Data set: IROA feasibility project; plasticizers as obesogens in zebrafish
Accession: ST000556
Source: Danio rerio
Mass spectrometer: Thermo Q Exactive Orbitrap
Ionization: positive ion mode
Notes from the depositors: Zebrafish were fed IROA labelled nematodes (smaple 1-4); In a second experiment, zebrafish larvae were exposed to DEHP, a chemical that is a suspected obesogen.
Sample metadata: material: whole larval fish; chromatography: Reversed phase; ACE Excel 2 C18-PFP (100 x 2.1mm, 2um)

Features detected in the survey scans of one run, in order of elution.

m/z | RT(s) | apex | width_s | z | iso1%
157.973 | 30 | 9.0e4 | 26 | - | -
160.973 | 30 | 4.5e4 | 24 | - | -
193.988 | 31 | 6.4e4 | 27 | - | -
167.977 | 33 | 7.7e4 | 27 | - | -
141.978 | 33 | 8.3e4 | 28 | - | -
98.984 | 33 | 2.3e5 | 30 | - | -
166.029 | 34 | 7.4e4 | 2 | - | -
201.992 | 34 | 6.2e4 | 2 | - | -
140.982 | 34 | 5.4e4 | 25 | - | -
124.019 | 34 | 4.9e4 | 2 | - | -
121.072 | 34 | 4.1e4 | 28 | - | -
198.001 | 34 | 1.9e5 | 2 | - | -
161.049 | 34 | 1.5e5 | 2 | - | -
174.984 | 34 | 1.3e5 | 2 | - | -
138.034 | 34 | 1.3e5 | 2 | - | -
152.997 | 34 | 1.3e5 | 2 | - | -
199.029 | 34 | 9.3e4 | 2 | - | -
134.003 | 34 | 6.7e4 | 2 | - | -
172.018 | 34 | 8.8e4 | 2 | - | -
106.008 | 34 | 8.2e4 | 3 | - | -
171.034 | 34 | 6.7e4 | 2 | - | -
116.966 | 34 | 5.4e4 | 20 | - | -
119.039 | 34 | 5.1e4 | 2 | - | -
149.013 | 34 | 4.1e4 | 2 | - | -
134.986 | 34 | 2.7e5 | 2 | - | -
184.969 | 34 | 8.5e4 | 3 | - | -
116.976 | 34 | 8.4e4 | 2 | - | -
88.981 | 34 | 6.2e4 | 2 | - | -
141.072 | 34 | 3.8e4 | 26 | - | -
179.990 | 34 | 1.0e5 | 2 | - | -
74.032 | 34 | 4.6e4 | 1 | - | -
208.989 | 34 | 3.9e4 | 3 | - | -
207.985 | 35 | 1.2e5 | 4 | - | -
224.955 | 35 | 7.4e4 | 1 | - | -
164.040 | 35 | 4.4e4 | 2 | - | -
231.970 | 35 | 1.5e5 | 2 | - | -
208.954 | 35 | 1.5e5 | 1 | - | -
117.997 | 35 | 5.3e4 | 1 | - | -
182.962 | 35 | 5.0e4 | 1 | - | -
123.023 | 35 | 4.7e4 | 2 | - | -
116.002 | 35 | 4.1e4 | 2 | - | -
88.525 | 35 | 2.7e5 | 3 | - | -
88.521 | 35 | 2.6e5 | 3 | - | -
187.986 | 35 | 2.4e5 | 4 | - | -
215.993 | 35 | 2.2e5 | 2 | - | -
88.990 | 35 | 2.0e5 | 2 | - | -
234.961 | 35 | 1.9e5 | 2 | - | -
107.001 | 35 | 1.8e5 | 2 | - | -
84.011 | 35 | 1.8e5 | 2 | - | -
90.020 | 35 | 1.7e5 | 4 | - | -
210.950 | 35 | 1.6e5 | 2 | - | -
74.032 | 35 | 1.4e5 | 1 | - | -
195.967 | 35 | 1.2e5 | 4 | - | -
86.026 | 35 | 1.1e5 | 3 | - | -
187.056 | 35 | 9.8e4 | 1 | - | -
271.916 | 35 | 8.6e4 | 2 | - | -
104.523 | 35 | 8.6e4 | 2 | - | -
170.041 | 35 | 8.5e4 | 3 | - | -
283.905 | 35 | 8.4e4 | 1 | - | -
265.015 | 35 | 8.0e4 | 1 | - | -
123.013 | 35 | 7.4e4 | 2 | - | -
265.929 | 35 | 6.5e4 | 2 | - | -
140.486 | 35 | 6.3e4 | 3 | - | -
154.951 | 35 | 5.9e4 | 2 | - | -
141.921 | 35 | 5.0e4 | 1 | - | -
164.029 | 35 | 4.8e4 | 1 | - | -
123.040 | 35 | 2.6e5 | 2 | 1 | 8
147.989 | 35 | 2.5e5 | 2 | - | -
127.002 | 35 | 2.5e5 | 2 | - | -
97.991 | 35 | 2.3e5 | 3 | - | -
142.035 | 35 | 2.3e5 | 2 | - | -
218.983 | 35 | 2.2e5 | 2 | - | -
223.989 | 35 | 1.8e5 | 2 | 1 | 18
74.531 | 35 | 1.6e5 | 2 | - | -
279.910 | 35 | 1.6e5 | 2 | - | -
89.545 | 35 | 1.5e5 | 2 | - | -
217.988 | 35 | 1.5e5 | 2 | - | -
88.953 | 35 | 1.4e5 | 2 | - | -
155.030 | 35 | 1.3e5 | 2 | - | -
79.516 | 35 | 1.3e5 | 2 | - | -
139.527 | 35 | 1.2e5 | 2 | - | -
200.973 | 35 | 1.1e5 | 2 | - | -
92.043 | 35 | 1.1e5 | 2 | - | -
114.478 | 35 | 1.1e5 | 1 | - | -
124.500 | 35 | 1.1e5 | 2 | - | -
124.024 | 35 | 1.0e5 | 2 | - | -
135.000 | 35 | 9.8e4 | 2 | - | -
281.907 | 35 | 8.9e4 | 1 | - | -
130.997 | 35 | 8.8e4 | 2 | - | -
118.035 | 35 | 8.7e4 | 2 | - | -
113.470 | 35 | 7.5e4 | 1 | - | -
106.963 | 35 | 7.3e4 | 1 | - | -
238.883 | 35 | 6.8e4 | 1 | - | -
128.520 | 35 | 6.7e4 | 1 | - | -
123.008 | 35 | 6.7e4 | 1 | - | -
130.492 | 35 | 6.5e4 | 2 | - | -
92.040 | 35 | 5.7e4 | 2 | - | -
204.027 | 35 | 5.7e4 | 3 | - | -
108.926 | 35 | 5.5e4 | 1 | - | -
95.044 | 35 | 2.8e5 | 2 | - | -
198.940 | 35 | 2.7e5 | 2 | 1 | 10
169.975 | 35 | 2.7e5 | 3 | - | -
133.983 | 35 | 2.3e5 | 2 | - | -
134.992 | 35 | 2.2e5 | 2 | - | -
114.987 | 35 | 2.1e5 | 2 | - | -
273.954 | 35 | 1.6e5 | 2 | - | -
80.016 | 35 | 1.5e5 | 2 | - | -
126.983 | 35 | 1.4e5 | 2 | - | -
136.509 | 35 | 1.3e5 | 1 | - | -
147.024 | 35 | 1.2e5 | 3 | - | -
146.508 | 35 | 1.2e5 | 3 | - | -
140.961 | 35 | 1.1e5 | 4 | - | -
165.051 | 35 | 1.1e5 | 2 | - | -
96.526 | 35 | 1.0e5 | 4 | - | -
263.933 | 35 | 1.0e5 | 2 | - | -
107.960 | 35 | 1.0e5 | 2 | - | -
133.976 | 35 | 1.0e5 | 2 | - | -
122.476 | 35 | 9.7e4 | 2 | - | -
219.984 | 35 | 9.7e4 | 1 | - | -
95.031 | 35 | 9.2e4 | 2 | - | -
182.902 | 35 | 9.1e4 | 3 | - | -
114.497 | 35 | 8.7e4 | 2 | - | -
136.931 | 35 | 7.8e4 | 4 | - | -
93.513 | 35 | 7.3e4 | 3 | - | -
137.007 | 35 | 7.2e4 | 2 | - | -
124.988 | 35 | 6.8e4 | 1 | - | -
220.981 | 35 | 6.6e4 | 1 | - | -
70.511 | 35 | 6.3e4 | 2 | - | -
235.962 | 35 | 5.8e4 | 2 | - | -
283.939 | 35 | 5.7e4 | 1 | - | -
285.940 | 35 | 5.2e4 | 1 | - | -
240.880 | 35 | 5.0e4 | 1 | - | -
99.003 | 36 | 2.3e5 | 2 | - | -
72.009 | 36 | 2.2e5 | 2 | - | -
94.546 | 36 | 2.1e5 | 2 | - | -
154.497 | 36 | 2.1e5 | 2 | - | -
108.536 | 36 | 2.0e5 | 3 | - | -
197.926 | 36 | 2.0e5 | 2 | - | -
211.002 | 36 | 1.9e5 | 4 | - | -
105.963 | 36 | 1.6e5 | 2 | - | -
190.002 | 36 | 1.6e5 | 2 | - | -
151.994 | 36 | 1.5e5 | 2 | - | -
131.481 | 36 | 1.5e5 | 2 | - | -
140.002 | 36 | 1.4e5 | 2 | - | -
106.004 | 36 | 1.4e5 | 2 | - | -
171.006 | 36 | 1.3e5 | 2 | - | -
147.516 | 36 | 1.3e5 | 2 | - | -
126.998 | 36 | 1.2e5 | 3 | - | -
92.024 | 36 | 1.1e5 | 2 | - | -
106.539 | 36 | 1.1e5 | 3 | - | -
203.034 | 36 | 1.0e5 | 3 | - | -
196.927 | 36 | 9.9e4 | 2 | - | -
256.895 | 36 | 9.5e4 | 2 | - | -
250.937 | 36 | 9.5e4 | 1 | - | -
132.489 | 36 | 9.4e4 | 2 | - | -
98.471 | 36 | 9.2e4 | 1 | - | -
163.045 | 36 | 8.8e4 | 3 | - | -
192.939 | 36 | 8.6e4 | 2 | - | -
281.943 | 36 | 8.5e4 | 2 | - | -
138.986 | 36 | 8.2e4 | 27 | - | -
198.928 | 36 | 8.0e4 | 3 | - | -
146.974 | 36 | 7.8e4 | 2 | - | -
344.875 | 36 | 7.4e4 | 1 | - | -
102.532 | 36 | 7.3e4 | 2 | - | -
80.988 | 36 | 7.2e4 | 1 | - | -
124.978 | 36 | 7.0e4 | 2 | - | -
117.990 | 36 | 6.7e4 | 3 | - | -
139.018 | 36 | 6.2e4 | 2 | - | -
267.928 | 36 | 5.9e4 | 2 | - | -
259.974 | 36 | 5.5e4 | 1 | - | -
146.980 | 36 | 5.4e4 | 3 | - | -
89.465 | 36 | 5.4e4 | 2 | - | -
328.897 | 36 | 5.1e4 | 1 | - | -
71.011 | 36 | 4.7e4 | 2 | - | -
240.953 | 36 | 4.4e4 | 2 | - | -
71.029 | 36 | 1.8e5 | 2 | - | -
94.521 | 36 | 1.7e5 | 2 | - | -
173.030 | 36 | 1.5e5 | 3 | - | -
92.541 | 36 | 1.4e5 | 2 | - | -
195.025 | 36 | 1.3e5 | 3 | - | -
93.015 | 36 | 1.3e5 | 2 | - | -
93.024 | 36 | 1.1e5 | 2 | - | -
100.529 | 36 | 1.1e5 | 3 | - | -
195.926 | 36 | 9.3e4 | 2 | - | -
115.495 | 36 | 9.2e4 | 2 | - | -
186.018 | 36 | 8.0e4 | 3 | - | -
70.980 | 36 | 7.5e4 | 2 | - | -
141.006 | 36 | 6.8e4 | 3 | - | -
261.005 | 36 | 6.1e4 | 1 | - | -
147.973 | 36 | 5.6e4 | 1 | - | -
103.526 | 36 | 5.3e4 | 2 | - | -
106.037 | 36 | 5.2e4 | 2 | - | -
117.983 | 36 | 4.6e4 | 2 | - | -
199.927 | 36 | 2.1e5 | 2 | - | -
177.957 | 36 | 2.1e5 | 4 | - | -
123.483 | 36 | 1.3e5 | 2 | - | -
82.019 | 36 | 1.1e5 | 1 | - | -
102.518 | 36 | 9.2e4 | 4 | - | -
142.977 | 36 | 6.8e4 | 1 | - | -
114.055 | 36 | 5.6e4 | 6 | - | -
